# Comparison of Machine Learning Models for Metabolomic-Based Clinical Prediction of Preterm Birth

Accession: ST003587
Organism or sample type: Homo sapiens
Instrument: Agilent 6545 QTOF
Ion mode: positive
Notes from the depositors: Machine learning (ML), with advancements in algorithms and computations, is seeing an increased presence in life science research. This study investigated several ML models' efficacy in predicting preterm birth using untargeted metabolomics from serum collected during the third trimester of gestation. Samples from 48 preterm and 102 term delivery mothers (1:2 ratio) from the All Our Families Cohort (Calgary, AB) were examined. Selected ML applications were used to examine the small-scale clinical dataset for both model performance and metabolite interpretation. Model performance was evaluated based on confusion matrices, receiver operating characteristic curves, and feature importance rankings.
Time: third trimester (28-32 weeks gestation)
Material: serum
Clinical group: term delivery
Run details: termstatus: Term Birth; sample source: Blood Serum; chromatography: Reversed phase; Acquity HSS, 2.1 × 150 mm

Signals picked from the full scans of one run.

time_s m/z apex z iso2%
287 580.259 7.5e2 - -
287 791.457 7.1e2 - -
287 121.088 6.7e2 - -
287 790.459 6.2e2 - -
287 126.593 5.3e2 - -
287 827.477 5.1e2 2 -
287 794.439 5.0e2 - -
287 424.732 7.1e2 - -
287 643.371 6.0e2 - -
288 810.504 7.2e2 - -
288 917.029 5.4e2 2 -
288 666.270 2.7e3 2 -
288 655.279 2.3e3 2 -
288 139.075 1.8e3 - -
288 253.104 1.7e3 - -
288 449.838 1.3e3 3 -
288 211.143 1.2e3 - -
288 886.010 1.2e3 1 -
288 674.252 8.0e2 2 -
288 837.483 7.2e2 - -
288 677.261 6.8e2 2 -
288 638.383 6.2e2 - -
288 808.489 5.8e2 - -
288 539.666 5.6e2 - -
289 391.192 1.4e3 - -
289 165.088 2.8e3 - -
289 895.015 1.5e3 2 -
289 565.224 8.6e2 2 -
289 894.013 7.7e2 2 -
289 576.351 7.5e2 3 -
289 576.214 6.9e2 - -
289 790.953 6.0e2 - -
289 676.668 5.9e2 3 -
289 429.267 5.7e2 - -
289 846.988 5.5e2 - -
289 656.282 5.4e2 - -
289 260.139 5.0e2 - -
289 941.544 1.3e3 2 -
290 272.185 2.7e3 - -
290 446.294 2.7e3 1 -
290 580.345 1.5e3 1 -
290 475.324 1.4e3 1 -
290 886.512 1.4e3 2 -
290 949.548 8.4e2 - -
290 951.552 6.9e2 1 -
290 845.490 6.1e2 2 -
290 613.339 1.8e3 1 -
290 318.164 1.5e3 - -
290 483.275 1.4e3 2 -
290 781.949 6.4e2 - -
290 613.376 6.0e2 - -
290 242.210 5.0e2 - -
290 123.080 1.3e3 - -
290 698.406 9.4e2 2 -
290 461.794 9.2e2 - -
290 95.086 6.2e2 - -
290 224.126 5.8e2 - -
291 788.466 2.4e3 1 -
291 538.808 1.4e3 - -
291 191.068 1.0e3 - -
291 527.817 9.6e2 2 -
291 151.075 7.9e2 - -
291 973.063 6.2e2 - -
291 183.101 5.7e2 - -
291 950.046 5.6e2 - -
291 140.547 5.2e2 - -
291 943.049 5.1e2 - -
291 169.086 5.0e2 - -
291 297.180 2.0e3 1 -
291 950.549 1.3e3 - -
291 201.112 1.1e3 - -
291 455.261 8.9e2 - -
291 594.344 1.7e3 - -
291 239.125 1.0e3 - -
291 997.078 8.0e2 - -
291 172.133 6.5e2 - -
292 225.073 3.2e3 - -
292 472.283 1.1e3 - -
292 942.547 9.1e2 - -
292 195.118 6.2e2 - -
292 901.524 6.1e2 2 -
292 951.050 1.1e3 - -
292 753.938 7.3e2 2 -
292 957.573 3.4e3 1 -
292 229.104 1.9e3 - -
292 461.293 1.7e3 - -
292 956.557 5.5e2 - -
292 998.584 5.2e2 - -
292 545.816 5.0e2 - -
293 317.156 1.6e3 - -
293 809.473 9.0e2 - -
293 480.266 5.8e2 2 -
293 655.734 7.1e2 - -
293 472.785 6.4e2 - -
293 543.313 6.0e2 - -
293 887.518 5.4e2 - -
293 181.084 1.9e3 - -
293 225.109 1.7e3 - -
293 372.225 1.6e3 - -
293 352.164 1.6e3 1 -
293 997.580 1.2e3 - -
293 594.844 1.1e3 2 -
293 162.089 8.2e2 - -
293 613.711 5.4e2 - -
293 591.335 5.0e2 - -
294 153.055 1.5e3 - -
294 140.107 1.4e3 - -
294 704.419 7.7e2 - -
294 687.417 6.6e2 3 -
294 809.972 6.6e2 2 -
294 837.985 5.8e2 - -
294 315.134 5.5e2 - -
294 949.053 5.5e2 - -
294 900.530 9.7e2 - -
294 865.006 6.8e2 - -
294 998.081 7.9e2 - -
294 650.734 6.2e2 3 -
294 749.447 5.8e2 - -
294 535.800 5.3e2 - -
295 703.413 1.4e3 - -
295 483.286 1.3e3 - -
295 539.313 1.2e3 - -
295 525.302 1.1e3 - -
295 692.413 7.1e2 - -
295 638.885 6.7e2 - -
295 958.056 6.0e2 - -
295 702.406 5.8e2 - -
295 583.853 5.5e2 2 -
295 233.078 2.7e3 - -
295 182.088 7.0e2 - -
295 844.491 6.8e2 - -
295 268.151 5.8e2 - -
295 724.441 5.0e2 - -
295 243.119 3.1e3 - -
295 899.533 1.6e3 - -
295 516.826 1.3e3 2 -
295 893.017 5.7e2 - -
296 971.371 7.0e2 1 -
296 486.189 6.0e2 2 -
296 948.551 5.8e2 - -
296 601.351 5.4e2 - -
296 199.094 3.1e3 - -
296 221.078 1.3e3 - -
296 657.372 9.5e2 - -
296 383.195 6.3e2 - -
296 340.177 1.5e3 2 -
296 583.351 8.1e2 - -
296 762.452 5.4e2 - -
297 649.877 1.6e3 2 -
297 205.096 8.0e2 - -
297 865.506 7.2e2 2 -
297 921.542 6.4e2 - -
297 288.032 1.0e3 - -
297 636.371 9.0e2 1 -
297 639.386 6.4e2 - -
297 345.187 6.2e2 - -
297 191.068 3.3e3 1 -
297 329.156 1.2e3 - -
297 435.218 9.5e2 - -
297 490.320 9.0e2 - -
297 627.894 8.5e2 - -
297 803.479 6.3e2 - -
297 976.073 5.4e2 - -
298 414.201 1.4e3 1 -
298 238.143 9.1e2 - -
298 802.480 7.2e2 - -
298 109.064 5.8e2 - -
298 333.186 5.5e2 - -
298 706.415 8.6e2 - -
298 761.801 5.9e2 - -
298 739.456 5.6e2 - -
298 279.181 1.2e3 - -
298 140.094 1.1e3 - -
298 572.360 1.1e3 2 -
298 814.481 1.1e3 - -
298 628.394 8.3e2 - -
298 359.166 7.4e2 - -
298 265.103 6.8e2 - -
298 466.269 5.8e2 - -
299 920.539 7.3e2 2 -
299 566.330 6.6e2 - -
299 650.879 5.6e2 - -
299 955.558 5.0e2 - -
299 165.088 2.1e3 - -
299 750.452 7.7e2 - -
299 465.265 3.0e3 - -
299 211.130 8.3e2 - -
300 705.912 1.4e3 - -
300 976.573 7.3e2 2 -
300 207.099 1.0e3 - -
300 683.426 9.3e2 2 -
300 196.094 8.0e2 - -
300 815.484 6.4e2 - -
300 926.550 5.3e2 - -
300 760.945 1.8e3 2 -
300 712.419 6.4e2 - -
300 798.823 5.1e2 - -
301 816.480 2.1e3 1 -
301 179.064 1.1e3 - -
301 175.073 1.0e3 - -
301 691.413 9.9e2 - -
301 694.417 6.8e2 - -
301 323.122 6.2e2 - -
301 656.884 4.9e2 2 -
301 705.413 2.1e3 - -
301 271.114 1.7e3 - -
301 221.114 1.5e3 - -
301 824.482 5.3e2 - -
301 813.474 5.1e2 - -
301 109.101 2.6e3 - -
301 372.224 9.6e2 - -
301 131.001 7.5e2 - -
301 880.518 5.2e2 - -
301 913.545 5.2e2 - -
301 701.395 5.0e2 - -
302 362.189 1.4e3 2 -
302 219.062 1.4e3 - -
302 105.033 1.3e3 - -
302 925.548 6.7e2 - -
302 153.090 6.4e2 - -
302 929.048 5.1e2 - -
302 483.292 5.0e2 - -
302 749.952 5.0e2 - -
302 935.550 6.6e2 - -
302 873.016 9.2e2 - -
302 747.439 7.4e2 1 -
302 738.960 6.0e2 - -
303 361.182 1.7e3 - -
303 111.080 1.1e3 - -
303 235.094 8.5e2 - -
303 712.920 4.9e2 - -
303 816.980 2.0e3 - -
303 257.099 1.2e3 - -
303 114.091 1.0e3 - -
303 767.952 5.9e2 - -
303 805.480 5.6e2 - -
303 928.049 1.7e3 - -
304 215.127 8.8e2 - -
304 823.485 6.8e2 - -
304 247.093 2.6e3 - -
304 872.013 1.7e3 2 -
304 678.413 5.0e2 - -
304 199.093 3.0e3 - -
304 873.517 6.5e2 - -
305 249.109 9.9e2 - -
305 879.520 7.3e2 - -
305 768.454 6.3e2 - -
305 984.582 6.5e2 - -
305 641.401 5.7e2 - -
305 124.557 6.1e2 - -
306 279.083 1.8e3 - -
306 177.088 1.8e3 - -
306 983.081 1.4e3 2 -
306 199.131 7.1e2 - -
306 879.020 5.9e2 1 -
306 479.244 5.6e2 - -
306 509.291 1.6e3 1 -
306 159.536 5.6e2 - -
306 927.548 1.9e3 1 -
306 335.137 1.5e3 - -
306 384.203 1.2e3 - -
306 823.988 5.9e2 - -
307 251.184 2.6e3 1 -
307 969.573 5.0e2 - -
307 232.985 3.6e3 1 -
307 145.070 1.7e3 - -
307 984.083 1.0e3 - -
307 935.055 6.5e2 - -
307 389.213 5.0e2 - -
307 189.089 1.5e3 - -
307 267.994 1.5e3 - -
308 207.063 2.0e3 - -
308 287.145 1.1e3 - -
308 934.552 7.1e2 - -
309 483.292 8.6e2 - -
309 594.360 8.5e2 - -
309 663.266 5.8e2 2 -
309 109.101 1.5e3 - -
309 300.216 9.5e2 - -
310 251.088 1.2e3 - -
310 990.086 4.9e2 - -
311 269.099 2.8e3 1 -
311 583.328 1.5e3 1 -
311 291.111 1.3e3 - -
311 231.150 8.9e2 - -
311 990.588 7.0e2 - -
311 608.375 5.0e2 - -
312 131.085 5.8e2 - -
312 207.158 1.2e3 - -
312 150.090 9.1e2 - -
312 240.120 8.9e2 - -
312 405.208 1.6e3 - -
312 406.215 1.1e3 - -
312 164.104 6.1e2 - -
312 222.148 5.3e2 - -
313 269.135 1.7e3 - -
313 135.044 1.4e3 - -
313 553.318 9.4e2 1 -
313 212.062 7.6e2 - -
313 251.124 3.3e3 1 -
313 190.080 2.9e3 - -
313 210.065 2.3e3 - -
313 107.513 1.0e3 - -
314 271.114 3.3e3 1 -
314 207.099 2.8e3 - -
315 123.057 1.0e3 - -
315 318.196 5.5e2 - -
315 491.490 6.5e2 3 -
315 996.590 4.9e2 - -
316 316.172 7.4e2 - -
316 725.744 5.6e2 2 -
316 283.114 1.5e3 - -
316 731.758 9.7e2 2 -
316 728.749 8.9e2 2 -
316 299.181 7.5e2 - -
316 428.229 7.7e2 2 -
316 243.119 6.1e2 - -
317 279.119 1.4e3 - -
317 297.130 1.2e3 - -
317 627.354 5.1e2 - -
317 497.307 7.7e2 - -
318 206.115 9.1e2 - -
318 231.158 3.0e3 1 -
318 386.240 9.4e2 - -
318 144.062 7.5e2 - -
318 295.150 7.3e2 - -
318 597.344 5.9e2 - -
318 343.171 2.6e3 1 -
318 208.130 2.0e3 - -
319 261.109 1.9e3 - -
319 184.206 6.1e2 - -
319 329.155 6.2e2 - -
320 327.176 5.7e2 - -
320 223.093 1.1e3 - -
320 450.241 1.0e3 - -
320 321.130 9.0e2 - -
321 449.234 1.2e3 - -
321 267.156 6.0e2 - -
321 231.022 1.7e3 - -
321 245.114 6.3e2 - -
322 221.114 8.6e2 - -
322 325.124 1.8e3 - -
322 719.443 5.1e2 - -
322 163.073 5.1e2 - -
323 215.065 1.2e3 - -
324 218.211 1.2e3 - -
324 207.098 1.2e3 - -
324 285.130 1.2e3 - -
324 472.255 7.6e2 - -
325 272.185 1.5e3 - -
325 223.130 8.5e2 - -
325 197.117 1.2e3 - -
325 153.090 6.9e2 - -
326 197.078 9.9e2 - -
326 331.171 7.3e2 - -
326 209.048 5.8e2 - -
326 619.749 2.1e3 2 -
326 638.723 1.8e3 2 -
326 237.109 1.3e3 - -
326 630.740 8.2e2 2 -
327 523.307 3.2e3 1 -
327 107.070 9.6e2 - -
327 121.557 7.6e2 - -
327 145.017 7.1e2 - -
327 247.085 1.7e3 - -
327 101.043 1.2e3 - -
327 209.114 1.0e3 - -
328 425.299 1.9e3 1 -
328 493.260 9.2e2 - -
328 494.267 7.4e2 - -
329 279.119 1.3e3 - -
329 373.181 1.1e3 - -
329 241.104 8.9e2 - -
329 227.161 5.4e2 - -
329 223.169 2.7e3 1 -
329 241.204 2.7e3 2 -
329 299.181 6.9e2 - -
329 608.376 6.2e2 - -
329 386.240 5.5e2 - -
330 287.146 2.9e3 1 -
330 191.068 1.6e3 - -
330 182.190 1.2e3 - -
330 123.080 7.6e2 - -
330 343.171 1.5e3 1 -
330 165.067 1.1e3 - -
330 125.541 9.0e2 - -
330 139.006 8.1e2 - -
330 95.086 5.2e2 - -
331 134.547 2.3e3 - -
331 171.102 9.9e2 - -
331 291.179 6.3e2 - -
331 268.085 5.9e2 - -
331 125.096 5.5e2 - -
331 211.093 2.6e3 - -
331 253.140 2.4e3 1 -
331 227.059 1.7e3 - -
331 233.075 1.6e3 - -
331 214.143 9.0e2 - -
331 208.086 8.6e2 - -
331 180.033 5.0e2 - -
